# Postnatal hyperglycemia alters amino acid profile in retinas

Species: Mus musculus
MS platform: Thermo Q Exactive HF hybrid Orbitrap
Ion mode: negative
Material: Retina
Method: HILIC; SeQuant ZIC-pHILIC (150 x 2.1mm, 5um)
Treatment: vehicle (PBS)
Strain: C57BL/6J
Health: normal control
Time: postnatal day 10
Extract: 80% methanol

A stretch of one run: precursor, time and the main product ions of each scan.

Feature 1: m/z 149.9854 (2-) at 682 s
msms = [(160.0363, 4), (149.9855, 100), (117.0032, 4), (74.8275, 3), (71.1586, 4), (58.0677, 4), (54.0478, 4)]

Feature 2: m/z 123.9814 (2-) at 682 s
msms = [(106.9798, 2), (79.9561, 100)]

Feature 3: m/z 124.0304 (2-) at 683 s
msms = [(79.9561, 100)]

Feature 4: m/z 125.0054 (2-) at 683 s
msms = [(80.9603, 4), (80.9555, 28), (79.9561, 100)]

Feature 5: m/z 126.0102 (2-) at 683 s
msms = [(108.9754, 3), (81.9601, 14), (81.9519, 100)]

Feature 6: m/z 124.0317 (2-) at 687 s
msms = [(79.9561, 100)]

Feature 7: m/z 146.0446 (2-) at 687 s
msms = [(146.0444, 26), (128.0536, 14), (128.0342, 55), (117.2521, 3), (116.3535, 3), (110.0429, 8), (102.0548, 100), (87.5549, 3), (84.0062, 4), (78.2896, 4), (77.2382, 3), (63.3583, 3)]

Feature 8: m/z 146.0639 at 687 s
msms = [(146.0648, 12), (142.9301, 4), (129.0383, 7), (128.0539, 11), (128.0342, 46), (110.0431, 6), (102.0548, 100)]

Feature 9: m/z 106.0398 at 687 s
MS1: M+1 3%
msms = [(106.0401, 100), (79.5841, 31), (71.3641, 32), (54.1142, 37)]

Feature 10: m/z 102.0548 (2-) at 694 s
msms = [(102.0548, 100), (56.5682, 9), (54.6304, 9)]

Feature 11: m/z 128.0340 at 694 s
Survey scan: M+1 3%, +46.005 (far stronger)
msms = [(128.0343, 100), (125.7551, 6), (100.5638, 10), (93.8457, 6), (87.2836, 6), (68.6590, 7), (61.8744, 7), (55.6858, 6), (53.1124, 5)]

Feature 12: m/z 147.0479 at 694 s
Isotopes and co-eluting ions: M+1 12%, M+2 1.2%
msms = [(147.0488, 34), (129.0378, 63), (103.0581, 100), (102.0547, 25)]

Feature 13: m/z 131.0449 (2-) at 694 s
msms = [(131.0457, 16), (114.0185, 100), (113.0344, 77), (95.0241, 19), (72.0077, 35), (71.0237, 23), (70.0324, 12), (70.0284, 45), (65.1141, 15), (58.7950, 12), (54.4333, 11), (54.0705, 12), (51.3083, 16)]

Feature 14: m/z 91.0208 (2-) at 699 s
msms = [(93.0001, 51), (91.0210, 10), (75.9612, 6), (74.9895, 100), (67.3596, 2), (61.6578, 2), (60.0767, 2), (59.9661, 15), (53.5439, 2)]

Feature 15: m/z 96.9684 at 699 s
msms = [(96.9686, 10), (78.9578, 100)]

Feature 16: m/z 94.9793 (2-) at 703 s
msms = [(94.9793, 29), (76.9687, 100)]

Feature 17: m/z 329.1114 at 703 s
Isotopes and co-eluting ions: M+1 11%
msms = [(213.0635, 23), (146.0448, 100), (128.0340, 13), (102.0549, 12)]

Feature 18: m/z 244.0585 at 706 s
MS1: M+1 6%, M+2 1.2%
msms = [(152.0103, 8), (123.9925, 3), (122.9841, 18), (96.9684, 100), (95.9606, 30), (78.9578, 92), (60.9919, 64)]

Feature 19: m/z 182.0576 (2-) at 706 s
msms = [(182.0582, 5), (96.9684, 6), (95.9606, 8), (78.9578, 100)]

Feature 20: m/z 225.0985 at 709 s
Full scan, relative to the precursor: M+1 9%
msms = [(225.0989, 90), (215.1809, 5), (215.1554, 12), (181.1083, 6), (163.0974, 12), (161.0819, 3), (154.0611, 100), (110.0711, 75), (93.0446, 9), (88.0392, 9), (81.0445, 14), (80.0368, 7), (67.0290, 4), (58.0285, 7)]

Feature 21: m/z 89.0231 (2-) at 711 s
msms = [(93.3869, 8), (89.0231, 100), (85.3994, 9), (62.6786, 11), (60.5481, 10)]

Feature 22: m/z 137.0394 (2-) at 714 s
msms = [(149.2386, 8), (144.0532, 7), (137.0399, 49), (123.4827, 8), (119.0163, 29), (92.0463, 100), (91.9855, 6), (88.3858, 8), (85.4824, 8), (80.0391, 9), (74.0227, 21), (54.1332, 9), (51.1015, 6)]

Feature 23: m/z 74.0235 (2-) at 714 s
msms = [(78.6824, 2), (78.2630, 2), (74.0235, 100), (62.8825, 2), (62.6693, 2), (62.2722, 2), (56.5654, 2)]

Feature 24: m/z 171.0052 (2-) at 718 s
msms = [(171.0054, 18), (96.9683, 5), (78.9578, 100)]

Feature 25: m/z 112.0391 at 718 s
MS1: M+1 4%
msms = [(105.4918, 21), (90.7545, 23), (88.3852, 25), (68.0492, 100), (62.8862, 23), (58.4554, 21), (52.4490, 20)]

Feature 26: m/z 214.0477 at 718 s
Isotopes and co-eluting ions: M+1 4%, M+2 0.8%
msms = [(214.0477, 92), (171.0047, 3), (152.9948, 22), (140.0107, 62), (78.9578, 100)]

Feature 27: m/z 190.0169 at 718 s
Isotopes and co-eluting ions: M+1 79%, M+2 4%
msms = [(157.1298, 4), (132.9382, 4), (112.0391, 100), (68.0493, 24), (57.9740, 4)]

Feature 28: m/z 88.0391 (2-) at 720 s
msms = [(99.9167, 7), (88.0392, 100)]

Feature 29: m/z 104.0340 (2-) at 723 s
msms = [(104.0341, 33), (100.5627, 4), (88.3844, 5), (84.8467, 3), (77.1628, 4), (76.0815, 3), (74.0235, 100), (72.0079, 59), (62.3544, 3), (52.6408, 3), (51.1293, 3)]

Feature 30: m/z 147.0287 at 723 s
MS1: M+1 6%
msms = [(147.0288, 64), (129.0183, 98), (88.0375, 54), (85.0279, 67), (59.0128, 100)]

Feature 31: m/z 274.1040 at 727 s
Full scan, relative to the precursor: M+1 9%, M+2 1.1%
msms = [(274.1042, 24), (256.0940, 36), (238.0829, 27), (213.9861, 20), (212.1026, 7), (194.0922, 7), (146.8580, 2), (145.0608, 95), (128.0341, 100), (127.0500, 19), (109.0395, 3), (101.0703, 3), (84.0442, 8), (58.0285, 4)]

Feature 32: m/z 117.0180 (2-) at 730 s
msms = [(117.0181, 20), (103.0518, 4), (99.0074, 10), (87.1402, 4), (86.6353, 4), (83.6388, 5), (83.5947, 3), (80.6632, 4), (73.3252, 4), (73.0282, 100), (63.6566, 4), (59.2291, 4), (58.8251, 4)]

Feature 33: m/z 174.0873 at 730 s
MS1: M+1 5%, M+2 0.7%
msms = [(131.0814, 100), (130.0498, 3), (115.0027, 3), (114.0191, 3), (88.0391, 10), (59.0125, 3), (58.0287, 3)]

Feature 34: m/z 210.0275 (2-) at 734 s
msms = [(215.6432, 8), (96.9685, 4), (78.9578, 100)]

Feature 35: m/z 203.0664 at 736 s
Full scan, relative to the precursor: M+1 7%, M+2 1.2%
msms = [(185.0557, 87), (167.0444, 8), (141.0659, 66), (128.0342, 100), (85.8744, 7), (82.0286, 7), (74.0235, 50)]

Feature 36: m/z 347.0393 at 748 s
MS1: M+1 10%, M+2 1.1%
msms = [(347.0396, 87), (212.8206, 15), (211.0005, 6), (150.9782, 3), (135.0301, 10), (96.9684, 24), (92.0241, 9), (78.9578, 100)]

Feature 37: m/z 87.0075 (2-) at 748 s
msms = [(92.2586, 26), (87.0074, 100), (82.5849, 23), (82.5155, 24), (78.0649, 23), (72.9219, 23), (69.7829, 24), (60.5618, 28)]

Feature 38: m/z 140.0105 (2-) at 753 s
msms = [(140.0106, 3), (78.9578, 100)]

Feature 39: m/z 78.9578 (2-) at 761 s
msms = [(91.3354, 1), (88.3793, 1), (78.9578, 100), (62.9630, 1)]

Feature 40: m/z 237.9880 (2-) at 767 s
msms = [(219.9764, 2), (214.8201, 7), (214.7937, 4), (176.9351, 4), (140.0107, 64), (96.9684, 85), (78.9578, 100)]

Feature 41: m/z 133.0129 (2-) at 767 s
msms = [(133.0134, 25), (115.0024, 100), (100.5637, 5), (89.0232, 6), (85.3368, 5), (72.9919, 8), (72.8953, 5), (71.0126, 72), (62.6803, 6), (51.3079, 6)]

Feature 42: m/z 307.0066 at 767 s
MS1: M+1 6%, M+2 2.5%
msms = [(261.1916, 11), (209.0297, 54), (191.0189, 100), (156.9651, 11), (147.0290, 29), (129.0187, 37), (87.0076, 38), (62.9887, 12), (57.0335, 14)]

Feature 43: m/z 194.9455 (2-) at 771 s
msms = [(176.9350, 13), (158.9242, 4), (96.9683, 100), (78.9578, 65)]

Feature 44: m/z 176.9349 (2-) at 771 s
msms = [(176.9350, 25), (158.9243, 22), (78.9578, 100)]

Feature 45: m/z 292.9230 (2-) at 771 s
msms = [(303.4507, 4), (213.6407, 22), (213.6152, 6), (194.9457, 77), (186.9988, 4), (185.7041, 3), (176.9351, 57), (163.3927, 3), (157.1278, 3), (154.9811, 3), (96.9684, 100), (78.9578, 74), (60.4167, 3), (57.6084, 3)]

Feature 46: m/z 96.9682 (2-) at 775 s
msms = [(96.9684, 11), (78.9578, 100)]

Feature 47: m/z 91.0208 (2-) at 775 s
msms = [(93.0000, 49), (91.0209, 9), (79.6798, 3), (75.9610, 6), (74.9895, 100), (59.9661, 14), (58.9143, 2), (50.3365, 2)]

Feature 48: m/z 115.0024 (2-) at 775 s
msms = [(115.0022, 22), (112.4148, 17), (109.4847, 18), (89.8471, 18), (88.3864, 17), (71.0487, 18), (71.0127, 100), (69.8073, 16)]

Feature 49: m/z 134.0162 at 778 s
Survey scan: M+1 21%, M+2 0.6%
msms = [(134.0162, 34), (116.0058, 100), (73.9954, 8), (72.9920, 7), (72.0160, 55), (71.0125, 16)]

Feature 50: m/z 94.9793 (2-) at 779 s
msms = [(94.9793, 26), (76.9688, 100)]

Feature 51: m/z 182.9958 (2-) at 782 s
msms = [(182.9960, 74), (164.9852, 100), (120.9958, 6), (114.2554, 2), (85.0283, 41), (80.9640, 18), (79.9562, 21), (59.7472, 2), (52.5165, 2)]

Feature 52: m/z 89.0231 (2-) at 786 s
msms = [(106.1481, 9), (89.0232, 100), (74.1473, 10), (71.2906, 11), (61.2019, 8), (60.5746, 8), (59.5873, 9), (58.4497, 10)]

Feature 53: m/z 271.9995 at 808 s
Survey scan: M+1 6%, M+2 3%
msms = [(271.9989, 15), (214.0316, 15), (194.0211, 6), (96.9684, 100), (78.9578, 67)]

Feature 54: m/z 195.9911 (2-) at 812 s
msms = [(216.1530, 4), (216.1275, 7), (195.9914, 4), (152.0013, 54), (124.0062, 100), (106.9799, 11), (80.9641, 5), (79.9561, 51)]

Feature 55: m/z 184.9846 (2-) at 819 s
msms = [(184.9850, 13), (166.9742, 2), (96.9684, 32), (78.9578, 100)]

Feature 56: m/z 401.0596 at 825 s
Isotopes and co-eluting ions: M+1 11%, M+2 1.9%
msms = [(303.0833, 100), (285.0721, 74), (226.0358, 8), (212.2020, 37), (182.0450, 13), (155.0455, 6), (146.0452, 9), (128.0341, 58), (102.0551, 7), (96.9588, 55), (96.0079, 46), (84.0442, 3), (59.0129, 2), (58.0288, 7)]

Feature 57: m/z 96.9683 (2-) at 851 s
msms = [(96.9684, 9), (79.9561, 2), (78.9578, 100)]

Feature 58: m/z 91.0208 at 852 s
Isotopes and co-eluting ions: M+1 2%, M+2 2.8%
msms = [(91.0207, 9), (75.9606, 5), (74.9895, 100), (59.9661, 15)]

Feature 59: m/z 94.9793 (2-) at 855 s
msms = [(94.9794, 27), (76.9688, 100)]

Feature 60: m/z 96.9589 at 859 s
msms = [(96.9589, 53), (79.9561, 7), (78.9578, 100)]

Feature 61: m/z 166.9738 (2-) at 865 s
msms = [(78.9578, 100)]

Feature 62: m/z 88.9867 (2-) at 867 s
msms = [(88.9868, 48), (76.8450, 28), (73.7852, 24), (67.2459, 24), (61.7524, 24), (60.9917, 100), (60.7087, 29), (51.6716, 34), (51.0935, 27), (50.9798, 23)]

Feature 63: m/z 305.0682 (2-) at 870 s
msms = [(338.0501, 10), (305.0686, 20), (301.1390, 9), (272.0888, 100), (254.0778, 42), (248.9201, 8), (213.4241, 91), (210.0872, 44), (179.0453, 34), (143.0451, 88), (128.0342, 81), (99.0555, 9), (74.0236, 29), (68.0058, 8)]

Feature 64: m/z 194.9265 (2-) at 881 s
msms = [(96.9588, 100)]

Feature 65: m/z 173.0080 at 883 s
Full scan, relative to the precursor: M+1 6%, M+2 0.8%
msms = [(129.0181, 27), (111.0076, 14), (85.0283, 100)]

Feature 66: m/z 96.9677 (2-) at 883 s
msms = [(79.9561, 100), (78.9578, 52)]

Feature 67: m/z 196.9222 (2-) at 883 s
msms = [(216.1061, 7), (196.9220, 3), (116.9273, 4), (98.9631, 17), (98.9547, 85), (96.9588, 100), (79.9561, 3)]

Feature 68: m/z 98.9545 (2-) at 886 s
msms = [(115.3329, 1), (98.9545, 100), (81.9519, 12), (80.9620, 1), (79.9561, 1), (75.5618, 1), (62.6331, 1), (56.5667, 1)]

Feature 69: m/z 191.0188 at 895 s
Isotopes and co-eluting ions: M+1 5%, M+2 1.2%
msms = [(191.0187, 19), (173.0085, 2), (129.0182, 7), (111.0076, 100), (87.0075, 31), (85.0283, 17), (67.0177, 3), (57.0333, 5)]

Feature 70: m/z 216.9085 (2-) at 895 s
msms = [(216.9086, 4), (96.9589, 100), (79.9562, 3)]

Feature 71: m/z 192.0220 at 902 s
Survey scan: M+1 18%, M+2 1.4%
msms = [(192.0223, 24), (174.0109, 3), (132.0005, 2), (130.0217, 7), (112.0109, 100), (111.0076, 23), (88.0108, 20), (87.0075, 19), (86.0316, 13), (85.0280, 7), (68.0210, 3), (58.0366, 5), (54.9654, 2)]

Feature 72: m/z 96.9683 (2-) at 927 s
msms = [(96.9685, 8), (79.9560, 7), (78.9578, 100)]

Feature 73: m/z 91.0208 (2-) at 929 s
msms = [(93.0002, 49), (91.0208, 7), (84.0452, 2), (75.9610, 6), (74.9895, 100), (64.1237, 2), (59.9661, 16)]

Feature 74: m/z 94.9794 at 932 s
msms = [(94.9794, 26), (76.9688, 100)]

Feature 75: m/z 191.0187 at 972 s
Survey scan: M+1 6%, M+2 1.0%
msms = [(191.0191, 18), (173.0079, 3), (130.9974, 2), (129.0183, 7), (111.0075, 100), (87.0075, 32), (85.0283, 19), (67.0177, 3), (57.0333, 5)]

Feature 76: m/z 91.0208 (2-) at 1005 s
msms = [(100.1527, 2), (93.0001, 47), (91.0209, 8), (75.9608, 3), (74.9895, 100), (62.4386, 2), (59.9659, 13)]

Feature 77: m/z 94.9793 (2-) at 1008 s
msms = [(94.9794, 26), (76.9688, 100)]

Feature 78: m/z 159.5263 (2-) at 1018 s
msms = [(217.8884, 52), (216.0504, 21), (172.0607, 56), (146.0450, 25), (143.1280, 15), (128.0704, 15), (115.4378, 14), (111.0076, 68), (102.0549, 18), (86.0237, 83), (83.6118, 13), (77.5507, 15), (59.0125, 100), (51.4457, 14)]

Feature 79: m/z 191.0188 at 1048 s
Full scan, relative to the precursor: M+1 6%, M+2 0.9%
msms = [(191.0190, 19), (186.9943, 3), (173.0076, 4), (129.0180, 7), (117.0190, 3), (111.0075, 100), (87.0075, 34), (85.0283, 18), (67.9167, 3), (57.0333, 8)]

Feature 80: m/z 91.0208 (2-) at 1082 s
msms = [(93.0001, 47), (91.0206, 8), (75.9608, 4), (74.9895, 100), (59.9660, 13)]

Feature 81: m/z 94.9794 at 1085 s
msms = [(94.9794, 28), (76.9688, 100)]

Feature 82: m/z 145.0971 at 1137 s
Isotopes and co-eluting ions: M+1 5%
msms = [(145.0972, 100), (80.0517, 3), (61.0551, 3), (57.9222, 3)]

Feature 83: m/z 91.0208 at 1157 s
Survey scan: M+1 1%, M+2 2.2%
msms = [(91.0209, 11), (75.9612, 6), (74.9895, 100), (59.9660, 18)]

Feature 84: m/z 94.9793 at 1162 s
msms = [(94.9795, 25), (76.9688, 100)]

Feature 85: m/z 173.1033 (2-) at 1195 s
msms = [(173.1031, 11), (156.0768, 5), (154.9466, 2), (131.0813, 100)]

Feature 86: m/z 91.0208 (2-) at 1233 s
msms = [(93.0001, 50), (91.0206, 9), (84.9383, 2), (75.9609, 7), (74.9895, 100), (59.9659, 12), (51.3074, 2)]

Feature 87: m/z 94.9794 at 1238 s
msms = [(94.9794, 25), (76.9688, 100)]

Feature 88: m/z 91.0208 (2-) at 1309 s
msms = [(93.0001, 43), (91.0210, 8), (75.9608, 4), (74.9895, 100), (59.9660, 15)]

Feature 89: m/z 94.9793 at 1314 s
msms = [(94.9794, 26), (76.9688, 100)]

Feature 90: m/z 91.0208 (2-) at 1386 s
msms = [(93.0001, 52), (91.0209, 9), (75.9608, 4), (74.9895, 100), (59.9660, 13), (58.2361, 2), (51.3067, 2)]

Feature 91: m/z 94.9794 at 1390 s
msms = [(94.9794, 26), (76.9688, 100)]
